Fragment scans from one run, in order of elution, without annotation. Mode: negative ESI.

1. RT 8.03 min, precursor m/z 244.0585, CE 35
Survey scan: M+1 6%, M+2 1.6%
78.9576:100 96.9682:73 60.9917:59 95.9604:27 122.9839:26 152.0106:21 138.9789:4

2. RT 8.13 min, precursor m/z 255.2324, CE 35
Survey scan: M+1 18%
255.2322:100 219.9769:1

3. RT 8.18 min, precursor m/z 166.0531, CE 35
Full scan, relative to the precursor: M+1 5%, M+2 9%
166.0531:100 79.9559:36 124.0060:20 122.0233:4 80.9638:4 149.0016:1 122.0316:1

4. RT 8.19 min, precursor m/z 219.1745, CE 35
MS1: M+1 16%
219.1747:100 80.9732:1

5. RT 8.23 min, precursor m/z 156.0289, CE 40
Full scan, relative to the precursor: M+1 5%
112.0391:100 59.0125:20 156.0290:12 70.0285:10 96.9918:4 94.0287:3 70.0319:2 85.0278:2 112.0682:2

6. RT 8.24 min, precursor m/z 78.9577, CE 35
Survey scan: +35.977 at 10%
78.9576:100 62.9626:1

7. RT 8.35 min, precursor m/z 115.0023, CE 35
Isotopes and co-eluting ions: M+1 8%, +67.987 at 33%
71.0124:100 115.0024:13 71.0488:10 68.9943:8 59.0125:3

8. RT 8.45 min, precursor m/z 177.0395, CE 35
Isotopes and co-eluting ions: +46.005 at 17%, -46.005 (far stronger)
108.9326:100 59.0124:94 71.0124:89 135.0550:77 96.9678:60 90.9221:55 77.0347:35 65.0273:35

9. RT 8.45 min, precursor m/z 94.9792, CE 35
76.9686:100 94.9792:58

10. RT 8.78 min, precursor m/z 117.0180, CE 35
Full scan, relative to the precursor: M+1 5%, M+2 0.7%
73.0281:100 117.0180:23 99.0074:10 60.9917:2

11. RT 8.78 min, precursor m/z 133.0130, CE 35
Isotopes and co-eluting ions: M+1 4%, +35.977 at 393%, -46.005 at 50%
75.0073:100 89.0230:54 133.0127:29 90.9700:25 72.9916:7 71.0124:3 115.0023:3

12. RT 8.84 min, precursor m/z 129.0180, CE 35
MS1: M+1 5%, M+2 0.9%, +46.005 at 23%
113.0229:100 69.0331:60 87.0438:50 72.9917:17 85.0280:12 59.0122:9 114.0180:8 58.9109:6

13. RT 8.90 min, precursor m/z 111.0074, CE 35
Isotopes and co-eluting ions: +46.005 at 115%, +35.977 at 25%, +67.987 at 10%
68.9944:100 69.0333:63 85.0281:15 105.5645:8 66.2628:7 74.1442:7

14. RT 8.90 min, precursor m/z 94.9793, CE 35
76.9686:100 94.9792:65

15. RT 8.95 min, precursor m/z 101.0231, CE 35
56.9944:100 60.9917:55 101.0230:14 99.0414:5 73.0279:3 71.0127:2 57.0331:2

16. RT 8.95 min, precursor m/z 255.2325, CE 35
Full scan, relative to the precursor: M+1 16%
255.2324:100 255.1940:1 255.2013:1 254.9203:1

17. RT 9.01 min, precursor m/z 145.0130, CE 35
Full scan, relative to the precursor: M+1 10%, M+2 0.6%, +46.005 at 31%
101.0230:100 73.0281:13 145.0129:9 57.0333:9 56.9945:6 71.0124:3 83.0123:3 99.0075:2

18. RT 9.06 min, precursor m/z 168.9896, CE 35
96.9682:100 78.9576:37 71.0126:3 161.8523:3 138.9049:3 89.0552:3 125.0951:3 55.0573:2

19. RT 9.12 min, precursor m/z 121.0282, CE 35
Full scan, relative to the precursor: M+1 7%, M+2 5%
121.0282:100 93.0332:9 94.9915:5 108.0206:2 81.9109:1

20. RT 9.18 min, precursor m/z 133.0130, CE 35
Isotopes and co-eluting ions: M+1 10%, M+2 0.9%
115.0023:100 71.0124:42 133.0128:40 72.9917:8 89.0230:8 90.9699:4

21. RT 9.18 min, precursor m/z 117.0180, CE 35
60.9917:100 73.0281:89 72.9684:37 74.9921:31 117.0182:24 90.9699:11 99.0074:9 99.9246:8 71.0123:7 59.0124:7

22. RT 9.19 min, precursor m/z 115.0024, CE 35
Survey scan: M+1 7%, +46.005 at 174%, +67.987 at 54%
71.0125:100 71.0488:12 68.9943:8 115.0023:8 59.0125:5 59.9054:3 71.0347:3 85.8628:3 60.0288:2

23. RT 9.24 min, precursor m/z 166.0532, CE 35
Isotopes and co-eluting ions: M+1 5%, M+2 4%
166.0531:100 79.9559:34 122.0316:10 122.0233:5 80.9637:3 121.0280:2 94.0284:1

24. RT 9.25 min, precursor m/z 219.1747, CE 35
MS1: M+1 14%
219.1748:100 122.9055:2

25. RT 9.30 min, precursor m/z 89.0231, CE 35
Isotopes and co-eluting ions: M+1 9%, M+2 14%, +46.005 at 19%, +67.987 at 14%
74.9893:100 59.0124:26 75.9608:20 72.9918:14 58.0046:10 52.9414:7

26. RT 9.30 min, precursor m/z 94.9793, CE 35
76.9686:100 94.9792:65

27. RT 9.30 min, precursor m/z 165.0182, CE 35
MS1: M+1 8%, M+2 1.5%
68.9944:100 80.9637:23 122.9662:23 123.0187:15 140.9766:13 79.9559:11 123.0329:11 121.0281:8 60.9917:6 79.0287:5 56.9943:3 85.0282:3 122.0317:2 123.0107:2

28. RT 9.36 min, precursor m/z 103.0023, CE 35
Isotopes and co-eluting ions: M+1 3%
59.0125:100 57.0333:10 103.0024:10 59.0489:4

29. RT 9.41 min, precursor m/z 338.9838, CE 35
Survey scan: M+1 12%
121.0281:100 165.0181:90 320.8920:3 78.9456:3 164.9956:2 175.1792:2

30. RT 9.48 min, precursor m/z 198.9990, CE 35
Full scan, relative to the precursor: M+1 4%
128.9955:100 68.9944:27 58.9925:19 146.9862:14 96.9680:2 90.9700:2 130.9912:2 128.9568:2 111.0188:2

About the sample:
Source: Mus musculus
Mass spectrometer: Thermo Q Exactive Orbitrap
Sample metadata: health: diabetic pregnancy (hyperglycemic); treatment: 13C-glucose infusion of dam for 3 hours; material: fetal heart; time: embryonic day 10; genotype: Akita diabetic dam
Study: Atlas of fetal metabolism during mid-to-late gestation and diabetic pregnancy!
